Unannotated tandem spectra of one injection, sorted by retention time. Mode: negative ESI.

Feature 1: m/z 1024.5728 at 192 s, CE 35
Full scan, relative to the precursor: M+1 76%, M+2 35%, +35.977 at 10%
107.016 18
121.127 20
122.851 22
124.079 20
131.860 21
144.189 25
161.056 25
165.182 27
180.904 26
195.017 22
242.957 31
359.016 30
404.364 33
411.968 27
557.964 28
766.226 36
961.571 100
978.571 54

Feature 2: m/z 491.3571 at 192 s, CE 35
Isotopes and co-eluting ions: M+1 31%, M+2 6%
89.024 38
96.959 100
100.933 55
128.125 35
180.113 46
196.060 39

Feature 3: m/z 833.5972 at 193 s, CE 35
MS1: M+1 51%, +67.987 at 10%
92.897 7
104.017 6
112.019 7
121.953 6
130.086 9
151.087 20
176.221 9
181.885 11
248.758 9
272.130 10
341.007 10
362.170 11
548.441 34
573.745 9
578.449 15
787.592 100

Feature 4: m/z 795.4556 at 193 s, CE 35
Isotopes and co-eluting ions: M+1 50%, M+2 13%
89.987 6
98.129 8
100.933 64
115.920 38
122.864 9
158.974 100
161.868 11
163.201 10
171.131 10
464.423 14
572.993 14

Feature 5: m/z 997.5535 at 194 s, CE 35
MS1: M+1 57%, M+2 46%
106.845 3
113.889 2
130.061 2
162.055 2
211.198 3
222.916 3
330.201 3
365.159 5
500.350 4
529.538 3
554.238 7
629.404 5
792.361 3
794.484 6
832.518 5
961.575 100
997.550 12

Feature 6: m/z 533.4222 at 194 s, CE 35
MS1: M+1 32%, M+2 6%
96.959 100
104.104 7
148.040 16
164.988 8
191.201 7
246.822 10
346.403 7
466.351 8
488.335 14
529.565 8

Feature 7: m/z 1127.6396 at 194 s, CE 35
121.019 3
171.065 3
172.010 3
184.897 3
186.915 3
187.107 3
200.242 3
365.161 5
371.046 4
379.201 4
409.719 4
453.943 4
554.577 4
779.617 4
798.650 4
907.550 4
1081.633 100

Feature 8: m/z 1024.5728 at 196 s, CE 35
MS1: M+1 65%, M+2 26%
127.902 9
178.048 11
181.781 10
305.918 11
341.424 13
961.579 16
988.596 100

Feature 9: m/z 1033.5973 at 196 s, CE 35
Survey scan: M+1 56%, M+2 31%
130.061 3
162.055 3
236.102 3
259.119 3
365.159 5
420.321 3
425.181 2
501.169 2
526.360 4
554.237 3
655.420 6
697.329 3
802.476 2
820.491 4
858.534 4
987.591 100

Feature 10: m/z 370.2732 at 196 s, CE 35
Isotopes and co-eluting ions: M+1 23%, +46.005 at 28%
105.067 3
112.985 6
116.050 13
141.935 2
159.897 3
173.047 3
213.034 2
324.268 9
370.273 100

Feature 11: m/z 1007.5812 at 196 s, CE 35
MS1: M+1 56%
122.019 4
141.097 4
150.011 4
161.075 4
163.005 4
325.275 5
533.422 13
623.520 6
963.582 100

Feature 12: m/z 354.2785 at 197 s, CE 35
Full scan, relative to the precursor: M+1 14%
74.955 3
149.015 4
157.052 10
177.048 3
354.278 100

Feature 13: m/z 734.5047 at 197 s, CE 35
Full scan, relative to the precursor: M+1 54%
88.906 2
96.941 2
102.982 3
103.998 3
104.125 3
116.071 4
134.897 3
186.124 7
186.820 4
206.917 4
228.979 6
255.245 6
256.895 4
323.268 6
328.239 5
329.861 5
356.173 5
376.390 5
386.163 5
406.342 30
411.259 8
424.352 36
454.362 19
616.490 5
628.240 5
636.897 5
649.489 100
688.504 6

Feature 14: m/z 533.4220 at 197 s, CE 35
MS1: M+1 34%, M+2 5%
90.117 3
94.105 3
96.959 100
122.840 3
148.039 11
420.252 3
425.222 3
470.419 3
473.701 3
488.333 8

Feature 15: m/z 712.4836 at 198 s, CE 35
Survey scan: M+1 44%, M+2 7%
132.872 15
136.138 15
150.036 16
183.197 15
280.989 14
543.164 18
649.493 42
676.513 31
712.488 100

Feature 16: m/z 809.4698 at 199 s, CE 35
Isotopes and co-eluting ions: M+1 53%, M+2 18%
99.925 2
100.933 69
115.920 51
116.928 2
129.900 3
134.032 2
158.975 100
205.905 3
219.237 3
225.238 3
236.011 3
624.235 3
631.526 3
678.587 4
692.774 3
714.949 3

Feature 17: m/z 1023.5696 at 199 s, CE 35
149.904 12
205.965 14
211.903 12
219.981 12
230.048 14
315.134 14
629.738 16
780.956 19
988.596 100

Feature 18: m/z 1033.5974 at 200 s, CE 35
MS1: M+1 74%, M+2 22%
130.061 2
216.855 2
236.103 3
259.118 2
265.116 2
365.160 3
409.112 3
425.180 3
488.157 3
526.363 5
589.935 2
655.418 4
679.566 2
697.333 4
820.495 4
858.534 3
987.591 100

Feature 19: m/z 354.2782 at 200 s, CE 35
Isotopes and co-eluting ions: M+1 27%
157.052 12
189.042 1
203.924 1
354.278 100

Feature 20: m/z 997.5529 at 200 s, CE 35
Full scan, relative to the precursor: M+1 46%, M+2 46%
99.910 10
110.889 12
116.018 12
136.130 13
155.015 14
282.946 16
364.194 22
418.960 17
526.874 18
546.929 18
600.312 18
961.575 100

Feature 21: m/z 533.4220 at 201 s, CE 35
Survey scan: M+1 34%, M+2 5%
96.959 6
173.404 1
533.422 100

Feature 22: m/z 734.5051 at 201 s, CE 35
106.074 43
134.879 44
136.893 54
142.895 49
154.085 58
292.342 70
488.725 76
497.984 62
649.489 100

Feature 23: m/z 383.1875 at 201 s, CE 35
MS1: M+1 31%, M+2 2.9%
84.938 5
99.925 12
100.933 8
115.920 4
116.928 43
253.253 1
321.187 1
339.198 3
353.177 2
365.177 1
371.187 2
383.188 100

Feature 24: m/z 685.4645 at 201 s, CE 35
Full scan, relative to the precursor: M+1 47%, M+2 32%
116.071 3
130.086 4
168.113 6
174.955 2
186.123 5
254.247 4
298.247 3
323.268 5
367.269 3
406.341 37
411.259 9
413.219 9
424.352 41
454.362 10
481.207 4
507.316 3
639.321 3
639.414 3
649.487 100
685.464 55

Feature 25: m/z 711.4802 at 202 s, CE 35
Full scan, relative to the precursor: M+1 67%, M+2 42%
116.072 8
116.922 3
130.087 3
131.852 3
134.072 3
162.893 3
168.114 9
186.125 5
242.190 3
298.250 3
300.722 2
308.866 3
349.285 5
411.261 3
412.262 4
432.361 15
433.364 20
450.371 11
451.374 29
481.386 9
676.512 100

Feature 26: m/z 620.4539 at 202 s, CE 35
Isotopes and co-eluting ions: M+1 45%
87.046 2
118.075 2
127.979 2
177.914 2
336.219 5
350.235 12
352.303 2
464.740 2
489.683 2
501.222 3
597.677 3
620.454 100

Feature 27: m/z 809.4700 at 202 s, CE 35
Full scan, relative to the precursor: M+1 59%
93.882 29
100.933 67
115.920 55
122.842 62
131.011 41
158.975 66
160.199 44
210.185 44
261.145 44
277.830 52
400.117 54
417.473 48
481.237 100
660.075 54
763.421 69
763.583 87

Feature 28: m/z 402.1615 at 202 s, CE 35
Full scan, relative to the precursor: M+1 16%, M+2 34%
99.925 20
118.899 19
124.162 6
180.909 5
199.102 5
350.839 6
366.185 19
402.161 100

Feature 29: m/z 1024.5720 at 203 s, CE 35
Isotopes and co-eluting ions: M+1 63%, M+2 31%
120.036 6
133.968 6
144.063 8
174.891 8
254.983 9
299.233 8
363.030 10
540.535 10
583.212 10
815.426 11
961.578 13
978.601 15
988.594 100
1024.569 21

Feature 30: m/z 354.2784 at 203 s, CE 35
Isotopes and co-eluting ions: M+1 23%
129.882 3
145.157 3
157.052 9
220.978 3
259.724 3
354.278 100

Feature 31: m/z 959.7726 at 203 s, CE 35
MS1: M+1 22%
112.016 3
309.667 4
348.371 5
411.261 8
432.357 32
435.863 5
450.368 39
453.338 4
480.379 12
527.361 5
620.657 6
675.503 100
803.623 6
946.747 5

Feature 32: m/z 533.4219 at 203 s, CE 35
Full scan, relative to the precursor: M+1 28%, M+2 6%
96.959 7
173.407 2
497.316 1
533.422 100

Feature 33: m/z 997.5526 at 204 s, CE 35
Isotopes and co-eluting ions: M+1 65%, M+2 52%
106.845 2
125.892 2
179.033 3
180.034 2
210.214 3
301.129 4
425.181 4
497.175 3
500.347 5
629.404 10
655.197 3
686.909 3
692.422 3
794.483 4
961.575 100
961.685 5
997.552 9

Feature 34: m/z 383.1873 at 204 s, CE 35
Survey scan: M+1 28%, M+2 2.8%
84.938 5
99.925 13
100.933 8
115.920 4
116.928 43
253.252 2
321.188 1
339.198 4
353.177 2
371.187 3
383.188 100

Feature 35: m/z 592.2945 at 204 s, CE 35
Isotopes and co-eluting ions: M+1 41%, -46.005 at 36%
131.903 7
161.872 7
188.012 8
226.019 13
251.998 24
283.262 21
399.007 7
448.287 8
462.270 9
548.304 14
592.295 100

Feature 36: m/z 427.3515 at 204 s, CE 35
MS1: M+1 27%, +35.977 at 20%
94.919 36
101.028 35
123.869 32
143.118 47
240.950 34
243.758 30
260.779 33
271.317 32
309.862 37
320.749 33
333.326 58
381.298 56
381.345 100

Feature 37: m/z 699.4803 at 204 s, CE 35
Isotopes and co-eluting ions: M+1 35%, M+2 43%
97.131 5
130.087 16
254.249 9
323.270 7
369.338 7
406.345 47
424.355 45
453.103 5
454.366 14
565.380 23
618.043 6
663.509 100
665.516 32

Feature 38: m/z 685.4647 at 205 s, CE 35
174.955 27
263.161 13
406.341 31
413.220 47
424.352 40
456.759 11
481.208 15
507.317 37
639.416 31
649.488 100
664.726 13
685.467 28

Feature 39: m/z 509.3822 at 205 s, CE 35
116.050 25
132.044 100
177.091 10
202.093 8
227.200 25
259.086 27
293.212 8
349.866 9
376.262 20
392.257 42
421.366 67
462.270 8
463.378 40
481.320 9
490.085 9
491.304 18

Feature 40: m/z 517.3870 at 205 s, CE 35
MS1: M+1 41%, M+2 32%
76.007 4
112.985 4
161.129 4
164.047 26
173.060 7
223.007 3
224.944 3
244.887 4
247.047 3
312.874 4
340.996 4
398.317 9
413.340 20
419.424 15
463.413 14
481.424 84
499.461 11
514.368 3
517.388 100

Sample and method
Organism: Homo sapiens
MS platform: Obitrap ID-X Tribrid
Study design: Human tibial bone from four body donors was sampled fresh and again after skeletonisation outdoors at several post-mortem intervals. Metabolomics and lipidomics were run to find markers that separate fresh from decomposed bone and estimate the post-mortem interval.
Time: 834 days post-mortem
Clinical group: deceased body donor
Method: HILIC, negative ESI, metabolomics
Decomposition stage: Skeletonised
Material: tibial bone
Data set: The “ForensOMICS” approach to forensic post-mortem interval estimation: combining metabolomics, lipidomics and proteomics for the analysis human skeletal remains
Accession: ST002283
